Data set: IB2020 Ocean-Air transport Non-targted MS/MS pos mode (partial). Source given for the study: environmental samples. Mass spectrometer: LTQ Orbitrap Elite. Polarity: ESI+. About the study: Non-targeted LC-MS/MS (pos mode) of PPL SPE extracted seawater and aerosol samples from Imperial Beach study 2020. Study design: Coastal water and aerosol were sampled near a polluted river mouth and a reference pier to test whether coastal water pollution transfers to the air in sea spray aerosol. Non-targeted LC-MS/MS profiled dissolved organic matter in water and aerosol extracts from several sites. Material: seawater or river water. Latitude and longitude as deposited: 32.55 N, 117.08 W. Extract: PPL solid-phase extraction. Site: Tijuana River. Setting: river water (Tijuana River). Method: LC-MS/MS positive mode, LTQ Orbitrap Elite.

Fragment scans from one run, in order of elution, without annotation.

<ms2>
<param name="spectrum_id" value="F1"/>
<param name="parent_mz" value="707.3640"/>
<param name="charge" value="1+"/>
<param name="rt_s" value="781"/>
<mz_array>70.9817 77.0286 77.9683 105.1331 167.9782 455.2539 511.6030 558.3622 581.9448 587.4096 591.1039 707.3599</mz_array>
<intensity_array>80 84 83 78 87 91 88 79 94 396 84 10000</intensity_array>
</ms2>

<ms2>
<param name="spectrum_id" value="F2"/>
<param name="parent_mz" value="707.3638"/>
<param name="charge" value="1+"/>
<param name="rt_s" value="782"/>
<mz_array>75.8750 101.0132 110.8575 152.0611 196.0141 241.2717 245.8993 309.2772 364.3011 510.4271 580.3488 587.4030 610.7020 639.7822 707.3602</mz_array>
<intensity_array>96 83 89 76 90 88 92 200 84 89 79 226 85 87 10000</intensity_array>
</ms2>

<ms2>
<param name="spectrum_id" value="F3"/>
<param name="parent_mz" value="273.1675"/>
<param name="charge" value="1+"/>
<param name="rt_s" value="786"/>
<mz_array>255.1741 273.1663</mz_array>
<intensity_array>78 10000</intensity_array>
</ms2>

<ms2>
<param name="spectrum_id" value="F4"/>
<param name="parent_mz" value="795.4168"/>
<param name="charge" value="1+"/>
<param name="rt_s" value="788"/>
<mz_array>70.9571 72.9727 149.9895 154.1852 155.8092 156.9540 163.8549 192.9506 195.0016 198.9734 253.7638 285.8571 386.7180 392.9463 457.7669 486.4439 541.2098 571.7390 585.0704 675.4498 699.4406 795.4120</mz_array>
<intensity_array>95 92 119 96 131 104 111 116 232 618 118 102 121 113 115 103 103 123 122 130 102 10000</intensity_array>
</ms2>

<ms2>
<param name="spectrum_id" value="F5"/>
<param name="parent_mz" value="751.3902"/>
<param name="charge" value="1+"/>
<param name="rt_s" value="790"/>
<mz_array>67.0742 74.9593 103.0386 181.2227 190.8154 271.2716 310.9250 469.5100 495.2899 497.3052 515.9941 523.3167 600.3563 631.4304 751.3867</mz_array>
<intensity_array>77 77 90 83 81 81 132 88 185 172 95 169 96 226 10000</intensity_array>
</ms2>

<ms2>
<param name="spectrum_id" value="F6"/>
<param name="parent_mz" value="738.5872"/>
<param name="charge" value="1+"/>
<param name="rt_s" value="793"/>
<mz_array>52.0657 120.9655 139.1686 164.0075 166.1166 174.8905 203.0518 266.8489 297.9700 301.7647 432.0342 435.6525 458.6866 483.2858 497.3075 498.3063 575.4944 576.5204 597.4795 711.8683 738.5881</mz_array>
<intensity_array>94 204 89 406 84 99 180 91 99 92 93 90 96 187 652 238 165 177 127 96 10000</intensity_array>
</ms2>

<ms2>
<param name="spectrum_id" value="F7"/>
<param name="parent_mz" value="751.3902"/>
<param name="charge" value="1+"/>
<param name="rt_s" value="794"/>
<mz_array>83.9978 105.9047 149.0639 152.8352 197.8282 221.9250 334.9287 340.8269 437.1478 439.0384 468.3075 469.3127 497.3052 535.4247 631.4284 653.7924 733.1405 751.3863</mz_array>
<intensity_array>80 86 87 81 83 83 86 89 90 87 357 140 103 84 203 82 84 10000</intensity_array>
</ms2>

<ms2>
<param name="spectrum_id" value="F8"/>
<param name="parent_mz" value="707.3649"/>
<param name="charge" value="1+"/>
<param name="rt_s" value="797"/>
<mz_array>70.9827 116.8727 127.1199 167.9782 227.8891 272.7415 285.8913 301.8011 454.2216 474.3742 587.4048 632.0631 707.3601</mz_array>
<intensity_array>90 112 125 173 107 99 109 95 123 212 324 123 10000</intensity_array>
</ms2>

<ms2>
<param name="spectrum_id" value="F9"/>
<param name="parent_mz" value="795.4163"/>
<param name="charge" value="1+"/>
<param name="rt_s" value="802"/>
<mz_array>59.9628 81.9230 195.0023 198.9740 212.8259 216.9853 365.3378 463.1043 499.8832 551.0562 675.4573 677.0101 795.4117</mz_array>
<intensity_array>107 102 328 608 114 182 104 111 112 118 235 103 10000</intensity_array>
</ms2>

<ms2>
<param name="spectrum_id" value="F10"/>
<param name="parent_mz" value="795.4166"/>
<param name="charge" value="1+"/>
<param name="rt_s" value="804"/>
<mz_array>61.9060 63.0672 76.0039 81.0291 100.1349 116.9610 186.2012 195.0036 198.9739 228.8704 258.0369 274.8324 283.2616 304.0268 327.2271 393.0728 636.4565 675.4554 703.5225 721.2256 795.4119</mz_array>
<intensity_array>97 99 99 106 101 112 101 118 699 107 111 124 183 151 105 120 120 184 131 118 10000</intensity_array>
</ms2>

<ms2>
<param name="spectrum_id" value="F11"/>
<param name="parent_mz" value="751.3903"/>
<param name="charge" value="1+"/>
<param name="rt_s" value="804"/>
<mz_array>77.0818 127.1229 130.0867 154.0230 155.1504 155.8734 198.9740 239.0353 259.1601 303.8094 311.2948 329.0713 363.0415 402.9897 428.2819 565.8373 584.5108 631.4252 666.9322 751.3857</mz_array>
<intensity_array>88 106 94 91 100 107 99 100 93 96 122 107 117 112 95 92 107 341 116 10000</intensity_array>
</ms2>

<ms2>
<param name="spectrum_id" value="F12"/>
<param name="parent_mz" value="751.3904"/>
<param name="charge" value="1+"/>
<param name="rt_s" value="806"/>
<mz_array>67.9432 187.2425 226.2387 232.0635 311.2900 348.1421 395.3798 424.2261 631.4285 736.1016 751.3858</mz_array>
<intensity_array>97 107 93 115 192 101 107 104 258 108 10000</intensity_array>
</ms2>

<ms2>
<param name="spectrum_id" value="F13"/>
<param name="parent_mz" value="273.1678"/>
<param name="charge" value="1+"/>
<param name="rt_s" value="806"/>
<mz_array>255.1744 273.1663</mz_array>
<intensity_array>63 10000</intensity_array>
</ms2>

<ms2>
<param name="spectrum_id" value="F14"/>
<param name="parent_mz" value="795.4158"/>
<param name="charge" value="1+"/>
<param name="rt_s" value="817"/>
<mz_array>78.0683 96.9822 195.0019 198.9743 199.9768 213.7519 220.1878 264.2679 264.9099 417.4904 652.8097 675.4565 693.8491 724.2690 744.9400 747.2752 795.4124</mz_array>
<intensity_array>178 142 292 923 163 147 150 217 157 170 149 392 173 152 166 140 10000</intensity_array>
</ms2>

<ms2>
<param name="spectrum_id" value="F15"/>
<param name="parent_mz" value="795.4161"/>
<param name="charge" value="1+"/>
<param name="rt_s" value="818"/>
<mz_array>73.9425 111.1173 115.9623 121.0574 157.0064 176.8996 178.0168 181.1499 195.0015 198.9735 206.0390 261.0308 267.8489 282.2437 342.9312 369.3672 473.3667 492.1273 575.3580 670.3658 696.4176 795.4113</mz_array>
<intensity_array>129 157 126 156 140 125 152 127 305 991 142 127 135 142 222 135 160 141 152 154 164 10000</intensity_array>
</ms2>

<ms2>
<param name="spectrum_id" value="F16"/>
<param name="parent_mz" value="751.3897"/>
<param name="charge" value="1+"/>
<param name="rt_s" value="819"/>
<mz_array>56.9464 73.0955 86.1021 268.2124 311.2923 347.1021 359.2522 395.3872 419.8850 458.3269 477.4582 631.4299 641.1713 656.0437 688.4482 700.6429 751.3858</mz_array>
<intensity_array>99 104 107 128 232 123 122 134 118 114 127 246 127 133 125 111 10000</intensity_array>
</ms2>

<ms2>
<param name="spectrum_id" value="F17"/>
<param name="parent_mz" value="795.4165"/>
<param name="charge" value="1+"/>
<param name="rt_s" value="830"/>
<mz_array>52.0549 52.8973 90.0890 167.9530 176.9924 195.0031 198.9742 199.9769 271.9106 359.2003 414.9377 675.4587 766.1618 795.4114</mz_array>
<intensity_array>122 136 145 160 271 370 881 186 169 155 165 178 167 10000</intensity_array>
</ms2>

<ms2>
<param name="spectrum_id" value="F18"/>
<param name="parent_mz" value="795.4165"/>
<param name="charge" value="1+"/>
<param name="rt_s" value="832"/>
<mz_array>54.9745 70.0178 89.0057 128.0689 138.8716 173.0880 175.9421 182.8400 195.0036 198.9747 266.0677 362.1576 437.7429 445.1590 450.0990 482.1249 490.0054 496.9818 526.5125 532.7033 535.6849 737.5176 795.4123</mz_array>
<intensity_array>154 143 141 156 144 161 163 154 299 1027 139 169 170 252 193 169 242 168 184 182 156 166 10000</intensity_array>
</ms2>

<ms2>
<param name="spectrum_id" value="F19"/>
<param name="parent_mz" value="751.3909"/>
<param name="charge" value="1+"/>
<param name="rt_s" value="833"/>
<mz_array>63.8833 63.9532 76.0994 92.9253 105.9360 113.0241 179.2031 179.7870 198.9735 260.2198 308.3217 313.9482 485.3174 497.3029 520.2577 521.0206 550.5568 604.7784 631.4277 724.3387 728.2102 751.3857</mz_array>
<intensity_array>117 125 116 140 124 139 136 128 214 129 143 133 143 369 146 193 133 202 314 131 147 10000</intensity_array>
</ms2>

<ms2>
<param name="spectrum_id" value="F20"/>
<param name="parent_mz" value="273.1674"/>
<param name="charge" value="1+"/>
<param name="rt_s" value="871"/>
<mz_array>81.0703 95.0855 109.1015 119.0859 131.0854 145.1013 147.0804 171.1173 185.0968 195.1176 199.1120 199.1473 203.1070 213.0925 213.1271 213.1646 227.1443 227.1788 231.1384 241.1232 245.1189 245.1540 245.1909 255.1015 255.1379 255.1736 255.2125 273.1637</mz_array>
<intensity_array>81 90 76 80 84 143 76 113 79 108 124 176 95 127 284 130 179 565 107 223 81 137 132 88 909 1829 136 10000</intensity_array>
</ms2>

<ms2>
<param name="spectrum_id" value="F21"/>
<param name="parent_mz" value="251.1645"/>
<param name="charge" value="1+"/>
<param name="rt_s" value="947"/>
<mz_array>95.0850 109.1007 121.1009 135.1166 149.0957 159.1163 163.1109 173.1323 177.0905 177.1265 187.1112 187.1475 191.0699 191.1060 191.1423 195.1001 205.0855 205.1213 205.1579 209.1156 209.1299 215.1424 219.0996 219.1372 223.1146 233.1154 233.1525 233.1872</mz_array>
<intensity_array>3984 2946 3158 2550 3086 3757 3640 3408 3446 4950 3045 3829 3394 6896 4919 5356 2959 6802 4065 2973 2646 2405 3306 6459 3196 6180 10000 2482</intensity_array>
</ms2>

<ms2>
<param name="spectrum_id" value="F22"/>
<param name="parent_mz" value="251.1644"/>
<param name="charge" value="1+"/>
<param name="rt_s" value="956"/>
<mz_array>95.0850 109.1008 121.1009 123.1165 135.0803 135.1163 149.0957 159.1163 163.1113 173.1318 177.0902 177.1267 187.1468 191.0696 191.1057 191.1426 195.1008 205.0846 205.1213 205.1583 209.1163 209.1304 219.1015 219.1374 223.1134 233.0778 233.1156 233.1529</mz_array>
<intensity_array>4289 3740 3288 2967 4071 3312 4567 5070 3376 4163 4672 7668 4012 4882 7868 6780 5784 3473 6311 6236 3745 3683 3535 6952 4744 3102 7561 10000</intensity_array>
</ms2>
